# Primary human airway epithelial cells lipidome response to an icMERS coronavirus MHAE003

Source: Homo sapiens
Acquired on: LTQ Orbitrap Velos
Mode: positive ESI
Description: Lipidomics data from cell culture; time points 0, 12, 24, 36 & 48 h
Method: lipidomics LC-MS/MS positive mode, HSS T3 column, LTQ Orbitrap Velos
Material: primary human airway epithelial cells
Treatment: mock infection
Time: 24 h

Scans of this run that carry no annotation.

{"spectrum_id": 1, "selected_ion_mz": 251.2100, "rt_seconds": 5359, "mz_array": [134.1344, 139.1397, 152.1363, 154.1709, 155.0394, 167.1335, 175.0996, 177.2198, 179.1971, 189.1982, 191.1942, 195.2103, 205.2547, 233.2532, 234.2374], "intensity_array": [4.4, 13.9, 3.0, 100.0, 4.6, 3.0, 3.3, 3.3, 27.4, 2.5, 20.6, 3.8, 2.3, 38.7, 24.4]}

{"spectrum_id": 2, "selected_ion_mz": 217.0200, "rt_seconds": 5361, "mz_array": [81.0264, 100.0879, 125.1402, 129.1193, 139.0019, 145.0788, 156.1679, 157.1073, 157.9674, 161.0427, 170.2055, 172.1964, 175.1513, 176.0366, 185.1262, 187.1180, 189.2043, 198.2498, 199.2014, 200.1780, 201.1597, 202.2329], "intensity_array": [5.2, 9.5, 24.6, 24.8, 8.8, 4.1, 13.4, 98.6, 37.5, 23.2, 7.2, 4.0, 48.5, 27.0, 7.8, 4.6, 13.9, 11.0, 100.0, 21.5, 4.8, 5.0]}

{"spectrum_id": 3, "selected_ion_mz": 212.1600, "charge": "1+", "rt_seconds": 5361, "mz_array": [86.0888, 108.1484, 114.1368, 127.1302, 139.1721, 140.1848, 141.1461, 148.1771, 152.1359, 155.2010, 165.1754, 166.1243, 168.1597, 171.1679, 176.9068, 180.0808, 194.2281], "intensity_array": [2.4, 4.3, 11.3, 6.8, 20.5, 79.4, 4.8, 3.4, 49.9, 81.8, 3.0, 4.2, 4.0, 2.8, 7.2, 36.0, 100.0]}

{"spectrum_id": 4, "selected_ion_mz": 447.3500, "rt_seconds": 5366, "mz_array": [141.1228, 149.1199, 167.1788, 235.2690, 288.0585, 289.1933, 290.0176, 307.3591, 318.2420, 330.2072, 341.2255, 344.3924, 361.8235, 362.8975, 387.4623, 388.2269, 389.4814, 405.3927, 411.4790, 430.3366, 431.2390, 432.2225], "intensity_array": [66.3, 2.8, 3.3, 9.2, 6.8, 100.0, 3.5, 37.2, 2.6, 2.2, 2.0, 2.4, 5.9, 7.8, 6.1, 3.6, 10.0, 2.7, 3.6, 17.1, 38.9, 2.2]}

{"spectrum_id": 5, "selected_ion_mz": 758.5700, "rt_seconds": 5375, "mz_array": [184.1126, 221.2097, 265.1209, 281.0839, 282.1657, 299.2415, 341.1688, 355.2068, 364.3076, 415.2827, 429.2429, 430.3113, 503.2144, 504.2984, 506.4351, 673.5115, 699.4849, 700.4620, 723.6338, 741.0157, 741.8059, 743.8287], "intensity_array": [100.0, 5.4, 4.2, 68.3, 8.4, 4.5, 17.0, 11.7, 8.0, 7.5, 53.2, 4.5, 96.6, 11.0, 4.6, 6.3, 9.5, 8.5, 5.1, 31.3, 14.4, 4.1]}

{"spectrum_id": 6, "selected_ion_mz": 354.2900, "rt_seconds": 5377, "mz_array": [103.0949, 118.1308, 118.9208, 175.1847, 175.8946, 335.6809, 336.6597, 337.4006], "intensity_array": [100.0, 36.8, 2.8, 70.0, 2.6, 2.4, 18.4, 42.9]}

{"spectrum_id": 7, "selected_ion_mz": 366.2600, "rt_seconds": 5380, "mz_array": [154.1433, 154.8040, 208.0650, 223.2237, 225.2511, 247.8322, 260.2934, 264.0222, 267.3025, 278.1877, 280.3408, 304.0972, 306.3073, 309.3799, 311.3380, 321.3557, 322.2070, 325.3217, 330.3416, 338.3942, 339.2798, 348.3818], "intensity_array": [34.3, 5.3, 11.3, 6.7, 9.8, 4.2, 7.4, 6.9, 4.0, 9.5, 11.0, 6.4, 42.8, 19.9, 7.4, 5.9, 11.9, 7.9, 12.6, 30.7, 12.2, 100.0]}

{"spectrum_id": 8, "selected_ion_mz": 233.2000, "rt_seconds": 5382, "mz_array": [84.0758, 97.9591, 107.0473, 121.1615, 147.1014, 149.1786, 150.9161, 158.1968, 172.0949, 173.0896, 174.0528, 179.1678, 192.0088, 197.2434, 198.9665, 203.1461, 206.2262, 215.2323, 216.0828, 216.8929, 218.1562, 218.8432], "intensity_array": [2.4, 13.2, 4.5, 14.4, 4.3, 12.9, 2.7, 10.3, 7.3, 100.0, 21.1, 3.2, 3.2, 3.4, 14.4, 4.7, 7.1, 77.1, 99.5, 15.8, 20.6, 7.8]}

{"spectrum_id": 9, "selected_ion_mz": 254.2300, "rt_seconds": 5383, "mz_array": [97.9774, 113.0883, 141.1798, 142.1760, 152.1688, 164.2072, 169.1785, 178.1862, 192.2051, 194.2263, 197.2308, 198.1830, 212.2581, 213.2440, 237.2916], "intensity_array": [7.8, 2.5, 6.4, 4.2, 32.4, 2.1, 5.6, 37.1, 2.6, 33.3, 100.0, 10.5, 19.6, 3.0, 84.2]}

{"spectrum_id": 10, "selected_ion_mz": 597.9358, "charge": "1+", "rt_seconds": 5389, "mz_array": [309.2197, 367.3910, 453.5331, 466.4727, 483.4263, 513.0828, 516.4780, 519.5110, 521.5983, 535.5356, 537.9528, 538.6688, 539.5062, 540.5117, 541.4907, 552.7933, 553.7683, 554.5069, 562.6663, 579.5897, 580.6649, 581.6938], "intensity_array": [7.4, 10.7, 11.6, 10.1, 6.6, 43.2, 8.4, 8.0, 8.3, 7.3, 100.0, 15.7, 14.5, 26.3, 11.2, 9.1, 7.2, 10.1, 12.1, 34.2, 60.5, 46.7]}

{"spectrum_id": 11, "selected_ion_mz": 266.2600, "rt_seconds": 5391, "mz_array": [139.1610, 148.8132, 149.9924, 159.1420, 180.9426, 189.2436, 210.1638, 224.2509, 225.2807, 249.2903], "intensity_array": [12.1, 3.6, 2.7, 3.4, 100.0, 4.3, 19.5, 25.8, 7.9, 45.6]}

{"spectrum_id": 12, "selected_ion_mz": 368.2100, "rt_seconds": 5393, "mz_array": [132.1561, 308.3849, 309.3172, 351.4218], "intensity_array": [100.0, 5.7, 2.1, 5.2]}

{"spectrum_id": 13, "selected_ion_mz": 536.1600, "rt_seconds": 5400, "mz_array": [149.0446, 167.0552, 221.0841, 223.0635, 239.0945, 281.0508, 299.0613, 302.9079, 320.9190, 322.9147, 341.0172, 344.9756, 358.8431, 359.0281, 415.0360, 417.8566, 433.8504, 434.8597, 451.8619, 476.7582, 476.8694, 503.1061], "intensity_array": [40.6, 16.4, 10.5, 8.4, 5.4, 55.3, 100.0, 6.1, 13.7, 5.5, 6.4, 14.3, 8.3, 16.6, 54.6, 35.7, 4.7, 7.7, 10.2, 9.7, 81.0, 9.4]}

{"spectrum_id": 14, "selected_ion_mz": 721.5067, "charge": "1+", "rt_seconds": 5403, "mz_array": [184.2318, 537.7893, 574.7818, 580.9073, 595.6426, 597.7633, 603.2748, 623.6892, 632.8395, 636.4263, 637.2314, 658.3634, 661.5959, 662.7712, 663.5033, 684.7426, 686.8022, 703.1587, 703.9340, 704.7994, 705.6798, 712.1731], "intensity_array": [50.8, 17.9, 20.7, 19.4, 100.0, 28.0, 18.5, 16.1, 17.0, 51.5, 36.7, 20.5, 67.4, 18.9, 21.7, 14.7, 18.0, 56.1, 74.9, 44.7, 24.0, 17.8]}

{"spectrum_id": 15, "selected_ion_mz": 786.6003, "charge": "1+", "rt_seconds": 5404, "mz_array": [184.1381, 601.7288, 617.5690, 681.1996, 701.3042, 704.5859, 726.5952, 728.1016, 728.8802, 767.9674, 768.8146, 769.6948], "intensity_array": [100.0, 2.4, 2.0, 2.4, 9.1, 3.7, 5.5, 5.3, 6.6, 2.1, 7.1, 11.1]}

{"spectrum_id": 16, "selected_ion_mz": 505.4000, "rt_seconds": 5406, "mz_array": [151.1772, 220.8329, 227.2369, 277.3083, 281.1458, 329.2678, 341.3054, 369.9295, 405.1207, 417.2932, 420.2162, 421.2344, 428.3632, 445.4052, 447.4061, 448.9034, 461.5473, 463.4438, 469.5285, 487.5197, 488.3990, 497.1586], "intensity_array": [5.1, 7.1, 7.9, 5.7, 5.4, 6.2, 6.1, 5.6, 6.7, 5.7, 18.7, 16.8, 5.5, 28.0, 27.7, 6.3, 6.1, 21.7, 7.4, 100.0, 26.4, 18.5]}
